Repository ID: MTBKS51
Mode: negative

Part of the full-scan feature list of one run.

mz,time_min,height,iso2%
474.108,4.10,1.5e2,-
755.188,4.11,8.4e1,-
551.174,4.14,7.5e1,-
648.157,4.15,8.5e1,-
1342.330,4.15,4.1e1,-
825.236,4.16,5.0e1,-
460.126,4.17,3.6e2,14
352.099,4.17,8.2e1,-
137.008,4.18,5.5e1,-
389.120,4.19,5.1e1,-
551.166,4.21,6.8e1,-
438.175,4.22,1.1e2,-
594.147,4.26,1.2e3,5
692.059,4.26,1.5e2,-
693.065,4.26,1.2e2,-
646.057,4.26,9.3e1,-
402.087,4.26,6.4e1,-
694.076,4.26,4.5e1,-
593.136,4.27,3.9e3,-
1187.299,4.27,8.9e1,-
322.090,4.28,2.0e2,-
235.117,4.29,9.4e1,-
420.029,4.29,8.1e1,-
581.178,4.32,8.2e1,-
623.160,4.34,6.0e1,-
753.222,4.36,1.4e2,-
739.201,4.36,7.4e1,-
943.337,4.36,4.1e1,-
480.092,4.40,2.2e2,-
385.180,4.40,7.2e1,-
480.098,4.41,2.1e2,-
582.093,4.41,9.3e1,-
521.195,4.44,6.8e1,-
329.133,4.44,5.3e1,-
813.313,4.47,1.0e2,-
797.319,4.47,1.4e2,11
813.303,4.47,9.2e1,-
480.052,4.52,2.4e3,16
578.972,4.52,7.0e1,-
1008.031,4.52,6.4e1,-
557.020,4.52,5.3e1,-
477.041,4.52,3.8e3,-
446.037,4.52,1.2e3,-
478.056,4.52,1.1e3,-
448.063,4.52,9.9e2,-
447.045,4.52,8.3e2,-
479.056,4.52,8.2e2,-
509.052,4.52,1.6e2,-
575.975,4.52,1.5e2,-
955.123,4.52,8.7e1,-
543.055,4.52,7.2e1,-
464.065,4.53,3.2e2,18
510.052,4.56,5.9e1,-
512.049,4.56,5.1e1,-
431.186,4.57,5.3e2,-
530.105,4.57,2.0e2,-
824.287,4.57,4.7e1,-
577.138,4.61,5.0e3,-
578.151,4.61,1.7e3,-
676.064,4.61,2.4e2,-
677.069,4.61,2.1e2,-
678.085,4.62,7.3e1,-
679.071,4.62,5.7e1,-
116.926,4.62,5.3e1,-
665.131,4.62,4.7e1,-
640.143,4.63,5.8e1,-
580.153,4.63,5.9e1,-
566.183,4.65,5.1e1,-
565.187,4.66,1.6e2,-
474.142,4.68,7.0e1,-
521.194,4.69,1.6e2,-
329.136,4.69,1.4e2,-
359.147,4.69,7.3e1,-
781.283,4.71,9.7e1,-
474.151,4.77,6.8e1,-
717.269,4.78,4.9e1,-
353.099,4.79,8.6e1,-
533.159,4.79,1.6e2,14
353.103,4.79,6.9e1,-
389.123,4.80,1.0e2,-
193.051,4.80,4.3e1,-
389.117,4.81,1.1e2,-
341.102,4.81,8.3e1,-
345.109,4.83,4.2e1,-
565.190,4.86,5.9e1,-
155.107,4.87,4.2e1,-
389.120,4.88,6.0e1,-
510.190,4.89,7.1e1,-
465.929,4.89,3.9e1,-
703.102,4.90,4.8e2,12
701.123,4.90,2.2e2,-
309.098,4.90,1.3e2,-
395.004,4.90,6.5e1,-
223.040,4.90,2.2e3,-
732.052,4.90,1.6e3,20
164.042,4.90,7.6e2,-
339.069,4.90,7.4e2,4
224.062,4.90,6.8e2,-
438.991,4.90,3.3e2,-
179.068,4.90,3.3e2,-
208.034,4.90,3.3e2,-
730.052,4.90,2.8e2,-
165.051,4.90,1.2e2,-
149.024,4.90,1.2e2,-
223.416,4.90,1.2e2,-
649.168,4.90,1.2e2,-
401.122,4.90,1.1e2,-
1073.135,4.90,8.6e1,67
163.039,4.90,7.6e1,-
421.995,4.90,7.0e1,-
239.054,4.90,6.3e1,-
147.042,4.90,6.0e1,-
665.132,4.90,5.7e1,-
1070.114,4.90,5.4e1,-
748.048,4.90,5.1e1,-
741.052,4.90,5.0e1,-
677.125,4.91,1.6e3,22
730.043,4.91,2.9e2,-
427.097,4.91,2.9e2,-
731.049,4.91,2.6e2,-
225.061,4.91,1.5e2,-
222.052,4.91,1.4e2,-
517.129,4.91,1.3e2,-
561.123,4.91,9.3e1,-
445.110,4.91,7.5e1,-
728.060,4.91,7.4e1,-
1071.126,4.91,6.7e1,-
178.060,4.91,4.8e1,-
338.063,4.91,4.8e1,-
207.030,4.91,4.2e1,-
483.991,4.92,2.3e2,-
116.928,4.92,5.2e1,-
711.124,4.92,4.6e1,-
166.059,4.92,4.2e1,-
455.035,4.93,6.2e1,-
394.998,4.94,6.6e1,-
577.153,4.95,6.5e1,-
945.258,4.96,4.2e1,-
533.161,4.98,9.5e1,-
421.989,4.98,6.2e1,-
133.012,4.99,5.9e2,-
115.001,4.99,2.4e2,-
463.933,4.99,7.4e1,-
163.042,4.99,4.1e1,-
187.941,4.99,3.8e1,-
445.111,5.00,5.2e1,-
143.950,5.00,3.9e1,-
231.928,5.00,3.9e1,-
519.184,5.07,5.1e1,-
357.132,5.07,1.0e2,-
469.202,5.12,1.1e2,-
416.103,5.12,8.2e1,-
137.008,5.13,4.7e1,-
409.186,5.13,4.2e1,-
450.084,5.18,5.8e1,-
533.168,5.21,4.1e1,-
500.150,5.27,7.7e1,-
501.155,5.27,6.3e1,-
465.091,5.28,1.7e2,-
466.088,5.28,7.6e1,-
478.080,5.29,1.1e3,19
463.087,5.29,9.2e2,-
464.082,5.29,8.8e2,-
561.004,5.29,1.4e2,-
576.996,5.29,4.2e1,-
116.926,5.37,5.5e1,-
385.140,5.41,4.6e1,-
501.150,5.41,3.9e1,-
591.160,5.44,1.7e3,9
736.088,5.44,1.1e2,-
690.081,5.45,5.6e1,-
757.217,5.60,4.8e1,-
137.005,5.63,4.0e1,-
508.092,5.71,1.3e2,-
492.102,5.72,7.9e1,-
691.084,5.73,6.0e1,-
543.165,5.73,4.2e1,-
591.162,5.75,1.4e3,9
736.082,5.75,1.3e2,13
223.060,5.75,6.0e1,-
367.100,5.75,5.8e1,-
736.091,5.76,1.3e2,14
807.291,5.76,4.8e1,-
807.308,5.77,5.4e1,-
464.101,5.85,2.1e2,15
519.309,5.93,6.8e1,-
519.317,5.94,5.9e1,-
991.189,5.98,5.1e1,-
478.093,5.99,3.0e3,-
479.109,5.99,4.1e2,-
953.214,5.99,3.9e2,39
1006.129,5.99,3.0e2,37
476.755,5.99,2.4e2,-
556.060,5.99,2.1e2,-
476.618,5.99,1.3e2,-
547.031,5.99,7.9e1,-
1011.129,5.99,6.5e1,-
873.258,5.99,5.5e1,-
558.058,5.99,5.1e1,-
481.112,5.99,4.2e1,-
993.162,5.99,4.1e1,-
477.088,6.00,2.9e3,-
494.098,6.00,2.7e2,-
975.198,6.00,1.3e2,79
998.269,6.00,1.1e2,-
969.210,6.00,6.1e1,-
1483.239,6.00,5.8e1,-
573.033,6.00,4.7e1,-
428.103,6.00,4.2e1,-
1022.116,6.00,4.3e1,-
575.020,6.01,3.6e2,21
480.103,6.01,2.0e2,-
999.264,6.01,5.1e1,-
1022.134,6.01,4.6e1,-
1009.130,6.02,9.2e1,-
353.100,6.02,6.0e1,-
578.019,6.02,5.2e1,-
532.021,6.02,4.9e1,-
492.094,6.03,1.5e3,-
578.029,6.03,4.3e1,-
591.018,6.03,4.2e1,-
977.177,6.05,7.4e1,-
592.165,6.07,7.4e1,-
353.094,6.09,4.3e1,-
591.165,6.19,2.1e2,-
519.311,6.28,7.1e1,-
137.010,6.49,4.6e1,-
478.113,6.50,5.1e1,-
471.183,6.55,4.2e1,-
137.007,6.63,4.3e1,-
506.114,6.68,6.5e1,-
506.121,6.69,6.4e1,-
137.006,6.79,4.1e1,-
444.131,6.80,1.9e2,-
137.008,7.07,4.6e1,-
137.008,7.18,4.5e1,-
458.152,7.51,4.7e1,-
137.007,8.02,4.6e1,-
125.875,8.23,3.8e1,-
115.920,8.50,4.0e1,-
115.922,8.70,4.2e1,-
137.008,8.85,4.9e1,-
530.084,8.96,1.8e2,-
115.920,9.45,4.6e1,-
137.006,9.56,4.0e1,-
125.873,9.61,4.3e1,-
125.873,9.87,3.9e1,-
115.920,10.21,5.3e1,-
125.872,10.45,3.8e1,-
125.874,10.67,3.9e1,-
125.873,10.89,3.9e1,-
125.874,11.06,3.8e1,-
137.007,11.12,3.8e1,-
265.146,11.36,1.1e2,-
265.144,11.41,8.9e1,-
137.007,11.51,4.0e1,-
265.148,11.88,6.8e1,-
485.282,12.54,4.3e1,-
485.284,12.74,4.9e1,-
485.276,12.78,5.7e1,-
311.170,12.91,4.2e1,-
485.272,12.92,5.7e1,-
485.281,13.14,6.0e1,-
134.894,13.23,3.9e1,-
134.890,13.23,4.2e1,-
485.278,13.28,6.9e1,-
100.932,13.38,4.7e1,-
100.930,13.42,4.4e1,-
134.892,13.50,3.9e1,-
117.928,13.58,3.9e1,-
485.273,13.59,5.1e1,-
170.832,13.78,3.9e1,-
485.283,13.78,3.9e1,-
100.931,14.03,6.4e1,-
485.280,14.06,4.2e1,-
134.893,14.18,5.3e1,-
117.927,14.23,4.3e1,-
325.181,14.39,3.9e1,-
325.187,14.55,4.4e1,-
100.931,14.57,8.2e1,-
325.184,14.65,5.7e1,-
325.180,14.77,4.8e1,-
325.182,14.93,4.4e1,-
199.850,14.94,4.7e1,-
707.462,14.97,3.9e1,-
136.892,14.98,4.6e1,-
144.924,14.98,4.4e1,-
200.858,15.01,4.4e1,-
707.453,15.03,4.6e1,-
325.182,15.04,4.8e1,-
293.175,15.07,4.4e1,-
200.857,15.12,4.8e1,-
144.921,15.13,4.4e1,-
395.260,15.20,3.8e1,-
134.894,15.23,9.0e1,-
200.857,15.23,6.3e1,-
395.253,15.24,4.3e1,-
199.849,15.28,8.2e1,-
200.854,15.28,6.4e1,-
216.853,15.28,4.8e1,-
293.178,15.30,4.9e1,-
144.923,15.32,5.1e1,-
125.928,15.32,4.9e1,-
216.850,15.33,5.1e1,-
134.893,15.35,8.3e1,-
325.186,15.35,3.7e1,-
199.851,15.37,9.0e1,-
485.283,15.37,3.9e1,-
216.851,15.38,5.0e1,-
457.315,15.40,3.8e1,-
707.460,15.43,4.6e1,-
117.926,15.46,8.7e1,-
136.892,15.46,4.0e1,-
405.265,15.49,1.0e2,-
199.850,15.50,9.6e1,-
707.466,15.50,4.8e1,-
200.854,15.53,7.4e1,-
485.275,15.58,3.8e1,-
144.922,15.60,4.4e1,-
116.923,15.62,3.8e2,-
405.263,15.62,1.1e2,-
136.891,15.62,5.2e1,-
707.462,15.68,4.9e1,-
293.173,15.68,3.9e1,-
216.852,15.75,4.7e1,-
101.931,15.75,4.7e1,-
405.265,15.79,1.1e2,-
355.155,15.85,5.5e1,-
117.925,15.87,7.6e1,-
405.266,15.89,1.1e2,-
113.924,15.90,4.5e1,-
707.458,15.90,4.4e1,-
125.928,15.90,4.1e1,-
467.309,15.96,1.3e2,-
467.314,15.97,1.8e2,-
113.926,16.02,4.8e1,-
405.264,16.03,1.1e2,-
199.849,16.13,9.2e1,-
405.268,16.21,1.1e2,-
481.325,16.22,5.2e1,-
685.493,16.24,4.4e1,-
683.498,16.28,2.3e2,-
101.932,16.29,4.8e1,-
741.425,16.31,6.3e1,21
200.856,16.33,1.2e2,-
685.499,16.33,3.8e1,-
117.926,16.34,5.5e1,-
113.926,16.35,4.5e1,-
572.425,16.35,2.7e2,-
200.854,16.41,1.0e2,-
199.851,16.41,6.5e1,-
136.892,16.41,4.5e1,-
423.325,16.44,6.7e1,-
495.306,16.46,2.3e2,-
117.922,16.46,5.0e1,-
234.818,16.46,3.8e1,-
293.174,16.49,4.9e1,-
117.926,16.51,4.9e1,-
195.811,16.53,4.1e1,-
523.336,16.54,7.2e1,-
683.503,16.54,5.8e1,-
451.315,16.59,8.4e2,-
713.471,16.59,4.8e1,-
467.337,16.62,6.9e1,-
683.494,16.64,4.8e1,-
925.219,16.75,4.1e1,-
117.924,16.84,4.8e1,-
697.513,16.84,3.9e1,-
199.849,16.84,6.4e1,-
452.325,16.90,3.9e1,-
437.338,16.91,5.2e2,7
791.491,16.99,1.3e2,-
496.347,17.03,4.5e1,-
925.220,17.03,3.8e1,-
117.923,17.04,5.9e1,-
101.931,17.04,5.3e1,-
112.984,17.05,1.3e2,-
113.926,17.05,5.1e1,-
465.327,17.06,1.6e3,9
115.915,17.06,4.8e2,-
200.856,17.07,1.4e2,-
199.852,17.07,1.1e2,-
234.818,17.07,7.3e1,-
479.312,17.08,2.0e2,-
218.823,17.08,5.9e1,-
699.501,17.09,4.9e1,-
199.850,17.10,1.0e2,-
697.513,17.10,7.2e1,-
234.817,17.14,7.0e1,-
481.327,17.16,4.2e2,-
437.331,17.16,3.8e1,-
218.823,17.17,5.2e1,-
135.895,17.17,4.8e1,-
451.350,17.20,5.6e2,-
452.360,17.20,2.1e2,-
406.271,17.20,4.6e1,-
100.931,17.22,2.6e2,-
669.517,17.26,2.3e2,18
479.347,17.26,1.4e2,-
101.932,17.28,5.5e1,-
